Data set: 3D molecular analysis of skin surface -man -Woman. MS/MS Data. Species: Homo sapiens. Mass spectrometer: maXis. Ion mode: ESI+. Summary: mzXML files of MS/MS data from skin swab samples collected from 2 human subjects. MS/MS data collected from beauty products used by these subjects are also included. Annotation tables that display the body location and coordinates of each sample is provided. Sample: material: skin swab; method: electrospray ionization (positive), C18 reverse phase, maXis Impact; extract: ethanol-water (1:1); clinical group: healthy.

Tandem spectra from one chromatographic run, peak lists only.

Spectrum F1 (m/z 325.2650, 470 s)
mass/charge	Intensity
314.3244	90
307.2927	80
285.2645	100
280.2379	70
254.1404	84
247.0358	62
236.1623	77
187.1498	90
181.1272	70
163.1465	61
160.1258	84
140.1105	70
140.0540	62
137.1438	72
134.1028	72
118.8530	85
113.0984	87
111.0419	77
107.0886	61
99.0658	74
98.9866	66
77.0829	70

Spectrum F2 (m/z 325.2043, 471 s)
mass/charge	Intensity
325.2089	100
323.2480	23
307.1921	22
286.2913	24
279.2330	47
274.2499	17
273.2488	16
265.1601	25
255.0651	20
243.2004	17
209.1981	21
191.1742	17
187.1502	23
181.1222	16
167.1420	19
152.1528	18
149.0629	21
139.0057	17
129.0962	20
127.1138	19
127.0734	18
110.1066	26

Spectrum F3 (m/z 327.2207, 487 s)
mass/charge	Intensity
325.2869	50
325.1976	61
325.1648	78
299.2565	94
285.2646	75
284.2850	67
267.3063	70
266.2484	49
248.2669	49
248.2383	50
242.2140	53
223.0833	55
196.1790	100
186.9539	53
180.9854	55
179.1425	56
177.1899	55
168.1539	64
161.1343	56
156.0911	49
125.1020	64
98.1055	51

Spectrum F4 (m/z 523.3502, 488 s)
mass/charge	Intensity
521.3452	100
520.3608	19
518.3777	13
493.1613	15
483.3846	12
456.8430	13
450.3320	12
438.2583	14
431.3152	14
405.0018	14
395.6595	12
314.2715	14
309.2567	12
283.1700	13
267.1111	13
228.1325	13
226.1348	16
211.0976	22
210.8215	11
183.1122	13
155.0831	13
146.1898	12

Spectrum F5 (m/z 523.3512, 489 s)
mass/charge	Intensity
521.3458	100
521.2078	14
516.8883	17
503.3040	14
496.2960	15
492.5254	15
489.4207	15
427.2001	19
421.1334	15
400.0745	19
393.9119	16
374.7010	22
373.3345	18
356.6954	16
354.2001	14
296.3358	19
290.3194	16
260.0830	15
235.1237	15
222.0917	16
127.0777	19
105.0736	34

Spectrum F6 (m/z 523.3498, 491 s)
mass/charge	Intensity
521.3458	100
520.3497	23
519.3306	19
507.4342	16
507.3515	18
460.6675	15
455.2795	15
452.1968	17
443.0973	17
429.3217	16
388.2914	19
370.7205	22
309.1872	23
275.8012	15
272.2593	20
267.1700	28
227.1252	19
219.0236	19
211.0878	17
207.0989	18
107.0909	24
93.0738	20

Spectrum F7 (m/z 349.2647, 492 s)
mass/charge	Intensity
347.2600	64
332.3863	54
331.3529	53
328.2372	69
321.3004	59
314.2788	100
294.8028	68
293.8331	59
236.0616	47
235.9419	61
232.9497	58
205.8575	78
188.9487	49
186.8779	63
181.1435	61
181.0711	88
178.8683	56
164.8825	58
157.0151	47
132.9186	51
87.1216	80
86.8710	61

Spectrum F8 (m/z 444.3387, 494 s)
mass/charge	Intensity
442.3806	34
442.3192	57
441.3168	100
428.3690	25
428.1713	30
425.3754	36
425.3261	30
398.3563	27
384.7653	31
367.3096	24
364.1769	26
344.7124	24
293.2805	37
286.8705	27
280.8980	25
277.2137	29
261.8610	27
206.1546	30
153.0894	26
149.1357	34
145.0658	26
118.0754	32

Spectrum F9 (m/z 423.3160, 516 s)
mass/charge	Intensity
421.7833	51
421.3029	100
402.2193	36
388.6718	32
382.2166	45
379.3270	46
377.2134	39
359.2124	44
341.1925	39
303.1864	42
287.6871	35
269.1091	34
257.9690	39
222.0651	33
215.1906	35
167.0724	46
163.0578	35
154.9990	41
153.0526	43
135.0034	44
125.0732	50
107.0888	38

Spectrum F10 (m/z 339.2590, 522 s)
mass/charge	Intensity
337.1021	100
336.1307	20
322.3466	12
322.3109	20
321.3199	46
311.1710	14
310.3464	18
304.3102	24
303.3180	25
296.9014	34
264.8391	20
255.9270	11
195.0712	24
188.1479	21
184.1750	17
177.1635	31
169.0514	8
120.0212	20
114.0891	18

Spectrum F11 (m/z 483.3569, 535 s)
mass/charge	Intensity
481.3697	51
480.5586	24
480.3305	25
465.3480	40
464.3961	25
464.3535	37
463.3640	45
463.3404	21
385.2776	26
384.2703	43
383.2739	100
381.2719	24
342.2784	47
341.2639	44
302.6982	36
295.2306	25
263.0513	22
259.1566	22
243.9305	26
231.0614	22
213.0812	30
166.0938	24

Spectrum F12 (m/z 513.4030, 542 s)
mass/charge	Intensity
513.4092	100
511.3871	5
511.3145	6
510.3474	7
509.8439	6
484.3659	5
483.3744	8
475.9524	5
474.6550	7
471.1405	5
457.3493	6
441.3680	10
441.0836	5
438.7042	6
436.2606	8
395.2953	5
378.9062	6
377.3096	6
362.9207	6
337.9574	5
294.9564	8
226.9483	6

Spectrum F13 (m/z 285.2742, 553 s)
mass/charge	Intensity
283.1478	17
275.2527	35
266.2631	18
259.7271	8
258.2518	32
257.2483	100
216.0704	24
209.2181	6
209.1922	7
201.1897	14
192.9201	17
177.1583	17
145.1211	20
139.1090	12
135.1122	19
107.0847	20
95.0834	22

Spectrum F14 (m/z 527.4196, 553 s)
mass/charge	Intensity
525.4471	67
525.4167	80
524.4275	53
523.3433	45
522.2965	53
520.7375	55
519.1581	69
516.3458	75
509.3684	69
502.1530	73
480.2747	82
457.3542	88
427.3073	63
403.1060	98
388.8524	67
352.8942	100
313.2637	90
299.2830	75
226.9619	78
188.1044	92
184.8943	78
158.9590	92

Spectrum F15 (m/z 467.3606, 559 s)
mass/charge	Intensity
465.3705	100
465.1072	3
464.6996	6
464.3907	7
461.4359	5
459.8383	8
429.3836	7
420.9614	7
419.9289	10
401.2971	5
395.8771	7
372.8381	6
366.3106	5
260.8247	7

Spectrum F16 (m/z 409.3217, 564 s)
mass/charge	Intensity
409.3232	100
407.3573	6
407.3290	7
407.2368	9
406.2293	9
392.4719	7
388.2172	3
388.0800	2
375.7349	9
356.0311	6
350.9084	5
343.7274	3
339.0497	8
335.2927	5
315.1907	9
306.8614	6
251.0386	5
226.9520	13
204.8974	6
198.9863	8
146.1117	6

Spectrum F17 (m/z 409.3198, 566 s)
mass/charge	Intensity
409.3224	100
407.3176	12
407.2141	11
406.3470	14
391.7600	15
370.0252	12
284.9548	16
250.1800	19
155.1379	17

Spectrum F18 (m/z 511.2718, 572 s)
mass/charge	Intensity
511.2734	37
509.5495	21
509.2531	15
508.5885	30
508.3417	20
470.3222	15
444.9903	15
419.2993	16
407.9895	16
398.2034	15
382.9306	16
347.1243	28
325.0125	15
306.8937	27
254.1488	17
144.9285	16
142.9386	100
142.8276	16
141.9227	29
133.9386	24
115.0749	23
107.0861	16

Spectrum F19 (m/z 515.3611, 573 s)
mass/charge	Intensity
513.7653	25
513.6660	39
513.3951	38
513.3638	41
512.2874	34
509.9557	32
502.7184	34
492.0034	37
415.0120	47
401.7674	50
381.3251	38
379.3339	27
368.3970	43
335.1492	40
320.8825	49
243.9452	22
228.9567	43
226.9609	34
197.9865	37
142.9365	100
142.0110	43
119.9687	31

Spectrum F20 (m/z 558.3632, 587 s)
mass/charge	Intensity
556.3609	100
555.7705	67
555.4937	55
555.3436	73
545.3469	38
527.3889	76
526.8725	66
514.3162	47
493.3999	42
489.3277	51
474.2908	44
441.8698	39
420.8848	76
408.2245	56
352.8039	48
320.8686	54
286.1796	44
276.1751	44
275.1636	43
270.1055	45
226.9483	47
216.9193	39

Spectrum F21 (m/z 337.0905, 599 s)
mass/charge	Intensity
335.1810	100
334.2209	60
322.3104	62
314.0527	58
288.9235	64
279.2124	64
279.0594	95
276.8726	87
272.0092	75
270.3017	29
222.1804	40
218.8671	58
207.0956	96

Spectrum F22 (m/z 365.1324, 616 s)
mass/charge	Intensity
365.1348	100
362.2353	13
347.3379	9
346.8929	8
339.0933	11
333.6544	12
328.2882	12
326.9445	9
323.8962	12
320.8658	8
318.8851	9
304.3698	11
295.7611	7
274.9726	10
258.8591	7
253.8528	8
250.1687	7
233.0356	8
232.9262	10
226.9506	9
198.0914	8
112.1174	10
